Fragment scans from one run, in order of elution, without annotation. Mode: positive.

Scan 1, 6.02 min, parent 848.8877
# Peak m/z	relative abundance
107.0849	33
119.0859	475
120.0907	190
121.0920	40
135.0803	95
136.0838	31
166.0402	26
233.0737	41
281.1379	57
282.1400	68
283.1425	47
296.1219	25
297.1297	26
300.1079	87
367.1463	135
367.6533	62
415.2135	519
416.2147	999
417.2184	858
418.2207	248
432.2396	114
433.2402	192
434.1815	235
434.2463	199
434.6870	241
435.1846	65
435.2499	84
453.1562	31
454.1650	25
641.2817	22
641.3121	26
641.7911	126
642.3046	73

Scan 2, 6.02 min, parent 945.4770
# Peak m/z	relative abundance
111.0435	23
119.0863	255
133.0657	39
135.0805	22
235.1531	29
263.1328	23
300.1198	33
367.1549	28
397.2009	48
411.1747	68
411.2012	29
415.2186	166
434.6823	50
437.1936	30
531.1213	22
531.2751	999
531.3069	39
531.3325	44
531.4078	22

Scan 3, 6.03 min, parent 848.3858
# Peak m/z	relative abundance
119.0860	373
120.0890	158
135.0809	89
136.0860	31
281.1390	71
282.1443	60
283.1451	25
300.1106	31
367.1468	26
415.2129	448
416.2167	999
417.2195	685
432.2394	141
433.2423	227
434.1852	59
434.2455	146
641.2903	21

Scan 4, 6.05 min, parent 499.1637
# Peak m/z	relative abundance
94.9829	44
98.9770	106
119.0833	46
124.9910	215
185.0137	110
215.0384	31
217.0559	75
229.0478	16
231.0182	24
233.0515	70
235.0721	16
259.0656	144
277.0855	35
365.0931	77
453.1582	713
499.1577	999

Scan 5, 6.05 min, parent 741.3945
# Peak m/z	relative abundance
119.0855	112
120.0874	31
135.0809	23
281.1378	20
292.2279	149
293.2079	55
310.2312	110
327.1840	255
327.2077	22
415.2144	320
432.2404	8
437.1952	34
453.1305	26
453.1669	334
695.3325	85
695.3693	123
741.3863	999

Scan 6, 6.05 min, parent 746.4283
# Peak m/z	relative abundance
119.0861	174
135.0810	49
136.0860	29
279.2290	27
281.1489	48
282.1628	24
314.2638	50
315.2721	63
332.2151	120
332.2368	58
332.2773	245
332.2925	77
415.2129	479
416.2153	231
417.2094	22
432.2423	81
433.2368	52
434.2539	104
437.1954	999
438.1985	81
741.3945	48

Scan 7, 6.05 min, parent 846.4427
# Peak m/z	relative abundance
119.0867	220
135.0816	70
281.1401	84
295.1185	26
397.2023	27
415.2128	999
432.2398	217

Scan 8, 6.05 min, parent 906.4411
# Peak m/z	relative abundance
91.0529	23
119.0863	385
129.0566	59
133.0665	23
135.0823	144
281.1419	149
295.1201	27
397.1997	24
415.1796	24
415.2131	999
432.2331	114
433.2334	25
492.1236	61
492.2375	219

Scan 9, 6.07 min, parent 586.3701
# Peak m/z	relative abundance
69.0333	22
83.0498	24
85.0296	29
107.0845	43
111.0440	36
119.0865	999
129.0551	24
133.0622	27
135.0801	263
147.0668	66
281.1506	35
295.1249	44
415.2121	621

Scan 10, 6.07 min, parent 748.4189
# Peak m/z	relative abundance
107.0881	50
119.0859	146
119.0949	40
120.0884	86
161.0550	46
294.1781	21
294.1951	62
332.2857	177
333.2248	133
334.2161	22
334.2261	100
334.2415	654
334.3022	111
334.3099	44
415.2032	74
415.2197	260
416.2139	272
417.2339	124
432.2375	126
437.1673	140
437.1958	999
438.1966	508
438.2193	76
439.2053	203
506.3335	82
653.4143	124
731.4446	66

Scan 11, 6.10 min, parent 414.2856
# Peak m/z	relative abundance
80.0494	50
107.0521	230
119.0847	353
149.0629	340
163.1131	95
197.0861	104
205.1247	80
219.1783	151
267.1219	999
285.1316	78
285.1418	249
323.1831	100
379.2289	36
414.2894	113

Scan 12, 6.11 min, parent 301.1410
# Peak m/z	relative abundance
67.0605	141
84.9586	53
105.0675	294
127.0053	999
133.1040	66
143.0895	343
207.0463	247

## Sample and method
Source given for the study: unidentified soil organisms
Mass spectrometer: TripleTOF 5600
Study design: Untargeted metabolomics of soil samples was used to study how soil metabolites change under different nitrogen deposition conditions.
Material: soil
Method: positive mode, TripleTOF 5600
Title: Nitrogen deposition soil samples
Keywords: untargeted soil metabolomics
Accession: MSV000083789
